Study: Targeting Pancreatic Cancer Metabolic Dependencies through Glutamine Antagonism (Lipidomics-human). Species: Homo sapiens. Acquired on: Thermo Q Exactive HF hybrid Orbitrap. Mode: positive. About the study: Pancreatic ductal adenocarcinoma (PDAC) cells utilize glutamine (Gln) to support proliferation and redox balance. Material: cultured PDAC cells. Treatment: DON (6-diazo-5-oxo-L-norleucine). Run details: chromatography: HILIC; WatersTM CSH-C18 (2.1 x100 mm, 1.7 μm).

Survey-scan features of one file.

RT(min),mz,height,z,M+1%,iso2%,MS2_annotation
0.16,115.0698,5.4e5,-,-,-,
0.16,80.0502,3.9e5,-,-,-,
0.24,151.0966,2.3e5,-,-,-,
0.33,114.0916,8.6e5,1,5,-,
0.38,128.9537,7.7e5,-,-,-,
1.30,74.0720,4.2e5,-,-,-,
1.35,144.9822,3.2e6,1,3,46,
1.39,168.0690,3.8e5,-,-,-,
1.48,102.1282,4.6e5,-,-,-,
1.51,74.0972,7.9e5,1,4,-,
1.56,123.0406,3.5e5,1,9,-,
1.63,197.0598,2.5e5,-,-,-,
1.99,203.2231,3.8e5,-,-,-,
2.01,162.9845,3.3e5,-,-,-,
2.04,97.9919,2.8e5,-,-,-,
2.24,234.0769,7.3e5,1,4,2,
2.28,214.0908,2.7e5,-,-,-,
2.31,184.0729,2.5e5,-,-,-,
2.33,339.2891,1.2e6,1,19,-,C21H39O3+
2.33,313.2731,3.1e5,1,20,-,
2.33,311.2575,2.8e5,1,18,-,
2.35,577.5179,2.3e5,1,47,-,
2.38,129.0543,2.7e5,-,-,-,
2.38,603.5335,2.3e5,1,46,-,
2.41,538.5184,5.5e5,1,35,-,
2.41,566.5497,3.3e5,1,41,-,
2.41,362.2974,2.0e5,2,47,-,
2.43,786.5998,8.6e6,1,42,10,PC 36:2; C44H84NO8P [M+H]+
2.43,746.6046,3.0e6,1,40,-,
2.43,720.5887,1.2e6,-,-,-,
2.43,734.5642,1.0e6,1,38,9,
2.43,814.6304,4.1e5,1,56,18,
2.43,744.5532,4.1e5,-,-,-,
2.43,654.3306,3.6e5,1,31,-,
2.43,770.6041,2.8e5,-,-,-,
2.43,663.4523,2.4e5,1,51,-,
2.43,810.5988,2.4e5,-,-,-,
2.47,760.5840,1.4e7,1,43,9,PC 34:1; C42H82NO8P [M+H]+
2.47,784.5837,1.0e6,1,46,-,
2.47,744.5886,9.9e5,1,46,-,
2.47,440.3152,6.9e5,1,29,-,
2.47,772.6198,5.3e5,1,46,-,
2.47,391.2834,4.6e5,1,22,-,
2.47,768.5883,3.7e5,1,38,-,
2.47,453.4042,3.5e5,1,32,-,
2.47,808.5829,3.4e5,1,51,-,
2.47,437.4094,3.3e5,1,27,-,
2.47,772.5843,3.0e5,1,48,-,
2.47,774.6362,2.9e5,-,-,-,
2.49,388.3415,3.4e6,1,20,3,
2.49,184.0732,2.1e6,1,5,-,C5H15NO4P+
2.49,101.0601,8.6e5,-,-,-,
2.49,690.5420,3.9e5,1,39,-,
2.49,794.6044,3.9e5,1,52,-,
2.49,241.1796,3.1e5,-,-,-,
2.49,796.6192,2.4e5,1,45,23,
2.52,371.3152,2.8e7,1,24,2,Di(2-ethylhexyl) adipate; C22H42O4 [M+H]+
2.52,758.5686,8.2e6,1,40,-,
2.52,366.3726,3.3e6,1,20,2,
2.52,692.5576,1.4e6,1,42,-,
2.52,362.3412,1.4e6,1,25,-,
2.52,721.5925,5.3e5,1,25,-,
2.52,746.5695,4.2e5,1,52,15,
2.52,105.0699,3.4e5,-,-,-,
2.52,718.5381,3.2e5,1,46,-,
2.52,716.5213,3.0e5,1,45,-,
2.52,121.5143,2.4e5,-,-,-,
2.55,732.5530,1.3e7,1,39,-,
2.55,338.3412,8.4e6,1,20,2,
2.55,718.5736,4.1e6,1,40,-,PC O-32:1; C40H80NO7P [M+H]+
2.55,300.1984,1.7e6,2,28,-,
2.55,416.3726,1.5e6,1,22,-,
2.55,259.1901,1.3e6,1,15,-,
2.55,364.3569,1.3e6,1,23,-,
2.55,129.0546,9.5e5,-,-,-,
2.55,425.3730,5.9e5,1,27,-,
2.55,111.0443,5.0e5,-,-,-,
2.55,756.5528,2.9e5,1,55,-,
2.55,449.2644,2.9e5,1,33,-,
2.55,440.4090,2.3e5,-,-,-,
2.55,477.2962,2.1e5,1,30,-,
2.57,326.3050,3.9e6,1,15,-,
2.57,706.5372,2.7e6,1,40,8,PC 30:0; C38H76NO8P [M+H]+
2.57,704.5213,2.1e6,1,42,-,
2.57,312.3256,1.8e6,1,18,-,C20H42NO+
2.57,730.5369,1.7e6,1,44,-,
2.57,354.3361,1.5e6,1,22,-,C22H44NO2+
2.57,452.3208,1.1e6,1,22,-,
2.57,678.5055,8.7e5,1,42,9,
2.57,352.3204,7.9e5,1,21,-,
2.57,360.3255,7.8e5,1,27,-,
2.57,347.2476,6.2e5,1,25,-,
2.57,405.2892,4.6e5,1,31,-,
2.57,397.3782,3.9e5,1,32,-,
2.57,716.5571,3.9e5,1,53,-,
2.57,387.2787,3.6e5,1,28,-,
2.57,121.5159,2.9e5,-,-,-,
2.57,340.2842,2.8e5,-,-,-,
2.57,298.3101,2.8e5,-,-,-,
2.57,782.5677,2.6e5,-,-,-,
2.57,124.9999,2.2e5,-,-,-,
2.60,174.1276,2.1e7,1,12,-,
2.60,284.2945,3.4e6,1,16,-,
2.60,310.3099,1.2e6,1,17,-,
2.60,350.3048,9.1e5,1,22,-,
2.60,371.2478,8.4e5,1,26,-,
2.60,308.2943,7.7e5,1,21,-,
2.60,282.2788,6.9e5,1,19,-,
2.60,369.3466,5.3e5,1,22,-,
2.60,83.0498,4.8e5,-,-,-,
2.60,504.3365,4.3e5,1,42,-,
2.60,320.2579,4.2e5,1,20,-,
2.60,223.0635,3.6e5,-,-,-,
2.60,121.4713,3.0e5,-,-,-,
2.60,293.6922,2.6e5,-,-,-,
2.60,401.3407,2.0e5,1,29,-,
2.63,328.3206,8.2e6,1,18,-,
2.63,393.2852,1.3e6,1,23,-,
2.63,306.2787,1.0e6,1,21,-,
2.63,376.2586,8.3e5,1,20,-,
2.63,348.2891,7.9e5,1,24,-,
2.63,147.0651,5.2e5,-,-,-,
2.63,295.2265,2.9e5,-,-,-,
2.63,121.5135,2.7e5,-,-,-,
2.66,279.2316,1.2e6,1,16,-,
2.66,272.2005,3.5e5,1,29,-,
2.66,328.2477,3.2e5,-,-,-,
2.66,77.7666,2.3e5,-,-,-,
2.69,133.0648,1.5e6,1,8,-,C9H9O+
2.69,270.2788,6.0e5,1,21,-,
2.69,293.1905,4.5e5,-,-,-,
2.69,314.3049,3.6e5,1,21,-,
2.69,277.2160,3.3e5,-,-,-,
2.69,391.3409,3.1e5,1,27,-,
2.69,77.7442,2.4e5,-,-,-,
2.69,416.2269,2.4e5,-,-,-,
2.69,408.3676,2.3e5,-,-,-,
2.72,149.0233,1.7e7,1,8,-,
2.72,300.2894,1.7e7,1,18,1,
2.72,404.2063,1.1e7,1,18,2,C22H30NO6+
2.72,177.0545,6.6e6,1,8,-,
2.72,267.1224,3.0e6,1,12,-,C14H19O5+
2.72,223.0964,1.7e6,1,11,-,
2.72,190.0498,1.4e6,1,8,-,C10H8NO3+
2.72,307.2164,9.6e5,1,23,-,
2.72,119.0492,8.8e5,-,-,-,
2.72,734.5663,5.5e5,-,-,-,
2.72,281.1018,3.9e5,-,-,-,
2.72,286.2374,2.8e5,-,-,-,
2.72,132.0808,2.4e5,-,-,-,
2.72,237.1119,2.3e5,-,-,-,
2.75,387.1798,3.0e7,1,23,2,
2.75,331.2164,1.4e7,1,22,2,
2.75,105.0703,4.8e6,1,6,-,C8H9+
2.75,432.2375,3.7e6,1,24,3,
2.75,121.0649,1.8e6,1,7,-,
2.75,272.2581,1.3e6,1,16,-,
2.75,316.1363,9.0e5,1,18,-,
2.75,118.0653,7.9e5,1,8,-,
2.75,91.0548,6.3e5,-,-,-,
2.75,256.2632,5.0e5,1,15,-,
2.75,369.1691,4.4e5,1,24,-,
2.75,277.7116,4.1e5,2,37,-,
2.75,258.2061,3.4e5,-,-,-,
2.75,134.0964,3.3e5,-,-,-,
2.75,93.0704,2.6e5,-,-,-,
2.75,413.1756,2.6e5,1,29,-,
2.75,77.7445,2.6e5,-,-,-,
2.75,121.0286,2.5e5,-,-,-,
2.75,210.1350,2.3e5,-,-,-,
2.75,77.7667,2.1e5,-,-,-,
2.75,304.2629,2.1e5,-,-,-,
2.78,243.1828,5.8e6,2,27,-,
2.78,703.5735,5.8e5,1,40,-,
2.78,177.1135,5.1e5,-,-,-,
2.78,309.1957,3.8e5,1,21,-,
2.78,272.1276,2.8e5,-,-,-,
2.78,430.2020,2.1e5,-,-,-,
2.81,288.1050,4.5e6,1,12,3,C16H18NO2S+
2.81,316.2115,4.2e6,1,11,-,
2.81,406.2007,4.7e5,1,31,-,
2.81,256.1694,3.2e5,-,-,-,
2.81,121.4710,2.6e5,-,-,-,
2.81,330.1154,2.0e5,-,-,-,
2.83,300.1592,1.8e7,1,19,1,
2.83,213.0910,6.7e5,1,12,-,
2.83,522.3543,5.5e5,-,-,-,
2.83,116.0531,4.3e5,-,-,-,
2.83,199.1804,4.0e5,-,-,-,
2.83,178.1120,2.5e5,2,34,-,
2.83,121.4726,2.1e5,-,-,-,
2.85,295.1803,1.5e6,1,17,-,C19H23N2O+
2.85,258.1486,6.9e5,1,19,-,
2.85,304.1803,3.3e5,-,-,-,
2.85,309.2268,2.7e5,-,-,-,
2.90,229.1368,1.4e6,1,18,3,C11H21N2OS+
2.90,351.1553,5.5e5,-,-,-,
2.90,187.1263,3.7e5,-,-,-,
2.90,202.1225,3.3e5,-,-,-,
2.93,225.1959,1.2e7,1,13,1,Dicyclohexylurea; C13H24N2O [M+H]+
2.95,496.3388,9.7e5,1,23,-,LPC 16:0; C24H50NO7P [M+H]+
2.95,88.0221,8.7e5,-,-,-,
2.95,251.1850,2.8e5,-,-,-,
2.95,220.0459,2.7e5,-,-,-,
2.95,494.3229,2.2e5,1,24,-,
2.97,196.1444,4.6e5,1,12,-,
2.97,482.3594,3.0e5,1,27,-,
2.99,213.1596,2.4e7,1,12,-,C11H21N2O2+
2.99,222.1124,9.8e5,1,10,-,C12H16NO3+
2.99,74.0972,7.3e5,-,-,-,
2.99,88.0763,6.9e5,-,-,-,
3.02,171.1491,1.2e7,1,8,-,
3.02,217.1004,6.1e5,-,-,-,
3.02,130.0322,3.4e5,-,-,-,
3.02,215.0960,2.4e5,-,-,-,
3.06,324.0830,7.1e5,1,10,7,
3.06,282.0726,5.1e5,1,10,9,
3.08,233.1106,1.5e6,1,9,-,
3.08,226.1800,4.2e5,1,12,-,
3.08,251.9808,3.2e5,-,-,-,
3.11,221.0742,2.5e6,1,8,3,2-(4-Morpholinyl)benzothiazole; C11H12N2OS [M+H]+
3.15,256.0966,2.6e5,-,-,-,
3.15,359.9871,2.0e5,-,-,-,
3.17,201.1233,1.7e6,1,6,-,C9H17N2O3+
3.17,135.1016,1.1e6,1,3,-,
3.17,344.2273,4.3e5,-,-,-,
3.19,142.0975,5.0e5,-,-,-,
3.19,187.1078,3.7e5,-,-,-,
3.19,184.1081,3.0e5,-,-,-,
3.22,157.1336,2.6e6,1,7,-,C8H17N2O+
3.22,156.1383,6.8e5,1,5,25,
3.22,172.1332,2.8e5,-,-,-,
3.24,159.1128,1.3e6,1,4,-,C7H15N2O2+
3.24,283.1749,1.0e6,1,9,-,
3.24,300.2014,9.5e5,1,8,-,
3.24,215.1390,7.6e5,1,6,-,
3.24,262.1647,3.4e5,-,-,-,
3.24,107.0495,2.9e5,-,-,-,
3.26,194.1176,7.7e5,-,-,-,
3.26,125.0711,2.6e5,-,-,-,
3.26,230.1497,2.4e5,-,-,-,
3.29,302.1960,3.6e6,1,11,-,
3.29,239.1486,2.9e6,1,7,-,
3.29,187.1441,4.9e5,1,7,-,
3.29,256.1752,3.5e5,-,-,-,
3.29,176.0740,2.8e5,-,-,-,
3.29,196.0968,2.2e5,-,-,-,
3.31,192.1594,3.0e6,1,7,-,Triisopropanolamine; C9H21NO3 [M+H]+
3.31,195.1227,1.2e6,1,5,-,
3.31,239.1392,9.6e5,1,7,-,
3.34,114.0916,1.0e6,-,-,-,
3.36,173.0743,1.1e6,1,5,3,
3.36,213.0983,5.5e5,-,-,-,
3.36,124.0871,4.7e5,-,-,-,
3.40,117.1025,1.2e6,1,3,-,
3.40,258.1487,1.1e6,1,11,-,
3.47,142.0863,6.5e5,1,5,-,
3.47,298.3465,4.4e5,1,15,-,
3.47,247.1664,2.1e5,-,-,-,
3.49,143.1179,2.4e6,1,5,-,
3.49,100.0762,6.3e5,1,4,-,
3.49,215.0701,3.0e5,1,11,-,
3.51,145.0971,8.9e5,1,4,-,
3.56,152.0165,6.9e5,1,4,2,
3.56,195.0587,4.2e5,1,7,-,
3.62,236.0916,5.1e5,1,8,-,
3.62,222.0525,2.2e5,-,-,-,
3.64,181.0260,2.5e6,1,4,-,
3.64,198.0526,3.7e5,-,-,-,
3.71,104.1074,3.9e5,-,-,-,
3.73,167.9936,1.0e6,1,5,6,
3.86,151.0965,2.2e5,1,4,-,
3.90,130.1591,3.1e5,-,-,-,
3.95,151.0325,5.0e5,1,4,3,
4.02,194.0812,2.9e5,-,-,-,
4.11,206.1386,6.4e5,-,-,-,
4.11,130.0864,2.6e5,-,-,-,
4.16,298.0964,2.2e5,1,10,-,
4.27,131.0816,5.2e6,1,5,-,
4.27,88.0763,2.9e6,1,4,2,
4.27,159.1128,1.2e6,1,5,-,
4.29,89.0715,2.5e6,1,3,-,
4.29,72.0451,3.6e5,1,3,-,
4.38,79.0219,3.0e5,-,-,-,
4.45,123.0555,9.3e6,1,7,-,C6H6N2O [M+H]+
4.49,74.0720,2.1e5,-,-,-,
4.63,167.0927,2.8e6,1,6,-,
4.63,284.3308,4.6e5,-,-,-,
4.74,148.0427,2.2e5,1,3,-,
4.81,176.0376,2.6e5,1,5,-,
4.90,148.0968,6.1e5,1,3,-,
4.92,130.0864,1.0e6,1,4,-,C6H12NO2+
5.04,202.1801,5.7e6,1,12,-,
5.04,230.0602,2.2e5,-,-,-,
5.10,226.0531,5.2e5,-,-,-,
5.10,128.9536,4.7e5,-,-,-,
5.22,170.0811,1.0e7,1,9,-,
5.22,152.0706,1.8e6,1,6,-,
5.22,134.0601,3.8e5,1,4,-,
5.24,223.9496,4.4e5,-,-,-,
5.31,271.0744,9.2e5,1,8,-,
5.33,168.0656,8.6e5,1,5,-,
5.36,150.0550,8.8e5,1,5,-,
5.47,211.9967,2.1e5,-,-,-,
5.56,203.1026,2.0e5,1,7,-,
5.65,232.1542,1.4e6,1,8,-,CAR 4:0; C11H21NO4 [M+H]+
5.65,294.2536,2.8e5,-,-,-,
5.67,100.0398,2.3e5,-,-,-,
5.76,252.2431,3.3e5,-,-,-,
5.82,268.0242,2.3e5,1,12,-,
5.85,197.0597,5.5e5,1,9,-,
5.87,268.1038,3.2e7,1,11,-,
5.87,136.0618,4.1e6,1,5,-,
5.87,144.9822,3.8e6,-,-,-,
5.87,146.9803,1.7e6,1,3,-,
5.87,92.0375,6.4e5,-,-,-,
5.87,269.1017,3.6e5,-,-,-,
5.94,134.0271,2.4e6,1,3,3,
5.94,138.0341,1.3e6,-,-,-,
5.94,88.0221,1.0e6,1,3,3,
5.94,91.0259,5.5e5,-,-,-,
6.07,171.1491,4.5e5,-,-,-,
6.11,220.1178,9.7e6,1,10,1,
6.11,150.1125,1.1e6,1,3,-,
6.11,242.0997,7.9e5,1,6,-,
6.14,154.0611,6.2e6,1,6,-,
6.14,185.1107,6.1e5,-,-,-,
6.14,202.1073,3.1e5,-,-,-,
6.16,160.0968,3.9e5,1,5,-,
6.18,162.9844,5.3e5,-,-,-,
6.27,158.1176,3.4e5,1,5,-,
6.41,87.0560,2.8e5,1,2,-,
6.43,166.0725,2.4e5,1,5,-,
6.46,146.0813,2.3e5,1,4,-,
6.48,250.1284,2.0e5,-,-,-,
6.52,218.1387,2.5e6,1,10,-,
6.52,114.0665,1.1e6,1,3,-,
6.64,241.1543,3.3e5,-,-,-,
6.64,215.1389,2.7e5,-,-,-,
6.73,229.1544,2.7e5,1,12,-,
6.76,234.0768,2.4e6,-,-,-,
6.76,149.0233,5.1e5,-,-,-,
6.76,120.0565,4.8e5,-,-,-,
6.76,166.0464,4.4e5,-,-,-,
6.76,162.0760,2.5e5,-,-,-,
6.76,115.0868,2.1e5,-,-,-,
6.78,190.1074,2.5e5,-,-,-,
6.78,121.4699,2.2e5,-,-,-,
6.82,120.0577,1.0e6,1,12,-,
6.82,166.0485,9.5e5,1,13,-,
6.82,176.0719,2.2e5,-,-,-,
6.82,121.4708,2.1e5,-,-,-,
6.85,121.0780,2.9e5,1,12,-,
6.85,121.5141,2.5e5,-,-,-,
6.88,166.0862,1.2e8,1,11,-,
6.88,103.0546,8.6e6,1,9,-,
6.88,144.0807,1.5e6,1,8,-,
6.88,128.1014,1.0e6,-,-,-,
6.88,91.0548,8.3e5,1,7,-,
6.88,107.0495,7.7e5,1,6,-,
6.88,210.0500,5.2e5,1,11,-,
6.88,190.0862,4.5e5,1,14,-,
6.90,120.0810,1.1e8,1,10,-,
6.90,129.1047,1.8e7,-,-,-,
6.90,212.0950,1.6e7,-,-,-,C7H18NO4S+
6.90,118.0654,3.7e6,1,7,1,
6.90,175.1101,1.6e6,-,-,-,
6.90,111.0814,1.4e6,-,-,-,
6.90,149.0597,1.2e6,1,8,-,C9H9O2+
6.90,188.0681,6.6e5,1,9,-,
6.90,167.0836,4.0e5,1,12,-,
6.90,124.0854,3.5e5,-,-,-,
6.90,121.5146,2.3e5,-,-,-,
6.90,176.1553,2.3e5,-,-,-,
6.90,121.4714,2.2e5,-,-,-,
6.90,77.0390,2.1e5,-,-,-,
6.92,176.1133,2.4e7,-,-,-,
6.92,120.0570,1.3e6,1,8,-,
6.92,166.0472,1.2e6,1,9,-,
6.92,131.0492,1.1e6,1,7,-,
6.92,362.0850,2.5e5,1,19,-,
6.92,129.0779,2.2e5,-,-,-,
6.94,171.1127,1.4e6,1,6,-,C8H15N2O2+
6.96,166.1245,1.2e6,-,-,-,
6.96,129.1308,2.1e5,-,-,-,
6.98,120.0577,3.9e5,-,-,-,
7.00,120.0578,5.7e5,-,-,-,
7.00,114.0553,2.3e5,-,-,-,
7.02,213.0983,9.4e5,1,9,-,
7.02,214.0907,5.4e5,-,-,-,
7.02,250.0506,4.5e5,-,-,-,
7.02,137.0458,4.2e5,-,-,-,
7.09,112.0509,3.3e5,-,-,-,
7.15,197.0597,5.6e5,-,-,-,
7.15,124.0870,3.7e5,-,-,-,
7.18,139.0979,7.9e5,1,3,-,
7.29,132.1286,2.5e5,-,-,-,
7.31,132.0745,4.6e5,-,-,-,
7.33,132.1294,5.9e5,-,-,-,
7.38,86.0825,4.0e5,-,-,-,
